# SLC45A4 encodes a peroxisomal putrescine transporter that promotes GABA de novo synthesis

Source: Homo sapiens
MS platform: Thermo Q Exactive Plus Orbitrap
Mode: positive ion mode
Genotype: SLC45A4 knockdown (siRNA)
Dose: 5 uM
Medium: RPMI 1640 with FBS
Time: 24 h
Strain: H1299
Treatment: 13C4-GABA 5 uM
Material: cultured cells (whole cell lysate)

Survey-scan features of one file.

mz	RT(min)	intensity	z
115.123	0.09	4.0e5	-
87.092	0.09	1.9e6	1
721.505	1.18	4.9e5	1
680.479	1.18	1.2e6	1
413.265	1.20	1.4e6	1
436.341	1.20	8.9e5	1
663.452	1.20	4.8e5	1
708.510	1.20	4.4e5	-
391.283	1.20	6.0e6	1
424.281	1.20	4.5e5	-
408.308	1.22	2.2e6	1
444.379	1.22	1.7e6	1
431.383	1.22	1.5e6	1
338.341	1.22	3.8e5	1
226.180	1.23	2.9e6	1
228.195	1.23	2.4e6	1
244.190	1.23	1.2e6	1
209.153	1.23	4.5e5	-
208.169	1.23	3.6e5	1
393.285	1.25	1.0e7	1
421.316	1.25	2.3e6	-
376.258	1.25	1.4e6	1
398.240	1.27	1.3e6	1
422.320	1.27	5.2e5	-
332.330	1.29	3.1e6	1
360.362	1.29	5.8e5	1
832.582	1.30	1.1e6	1
834.598	1.30	1.1e6	1
434.312	1.30	7.9e5	1
864.645	1.30	6.5e5	1
804.550	1.30	5.6e5	1
886.629	1.30	2.8e5	1
806.567	1.30	1.8e6	1
862.630	1.30	5.2e5	1
830.565	1.30	4.8e5	1
769.591	1.30	2.9e5	-
792.587	1.30	2.9e5	-
860.613	1.30	2.8e5	1
808.582	1.31	5.0e6	1
810.598	1.31	3.9e6	1
836.614	1.31	1.5e6	1
838.629	1.31	9.5e5	1
794.565	1.31	5.0e5	1
796.581	1.31	4.8e5	1
766.569	1.31	3.6e5	1
786.598	1.31	1.3e7	1
758.568	1.31	9.6e6	1
782.566	1.31	6.6e6	1
784.582	1.31	5.3e6	1
304.299	1.31	2.7e6	1
780.550	1.31	1.3e6	1
766.535	1.31	1.2e6	1
730.537	1.31	1.1e6	-
756.551	1.31	1.0e6	1
724.526	1.31	7.4e5	1
744.588	1.31	5.3e5	1
750.540	1.31	4.7e5	1
752.556	1.31	4.3e5	1
794.603	1.31	3.9e5	1
790.535	1.31	2.9e5	1
760.583	1.32	2.8e7	1
732.552	1.32	1.0e7	1
768.551	1.32	2.0e6	1
754.534	1.32	1.2e6	-
747.571	1.32	1.0e6	-
814.629	1.32	6.5e5	1
740.521	1.32	5.4e5	1
792.550	1.32	3.6e5	1
700.571	1.32	3.1e5	1
772.583	1.32	1.2e6	1
768.587	1.32	6.0e5	-
706.537	1.33	2.6e6	1
744.552	1.33	1.6e6	1
774.598	1.33	9.8e5	1
731.540	1.33	4.8e5	-
800.613	1.33	3.6e5	1
746.603	1.33	8.1e5	1
704.521	1.33	7.5e5	1
748.578	1.33	3.6e5	1
742.535	1.33	3.4e5	1
746.567	1.34	2.1e6	-
755.538	1.34	4.9e5	-
720.551	1.34	4.6e5	1
818.636	1.34	3.8e5	1
678.505	1.34	3.5e5	1
716.520	1.34	3.4e5	1
720.587	1.34	3.2e5	1
728.519	1.34	3.0e5	1
718.536	1.34	8.1e5	1
718.572	1.34	5.4e5	1
327.349	1.37	2.9e6	2
703.573	1.37	1.4e6	1
300.289	1.37	3.5e5	-
399.769	1.37	2.9e5	-
199.039	1.39	7.1e5	-
240.180	1.41	3.1e5	-
215.125	1.42	5.7e5	-
168.154	1.43	3.0e5	2
344.984	1.43	1.8e6	1
98.976	1.43	1.1e6	-
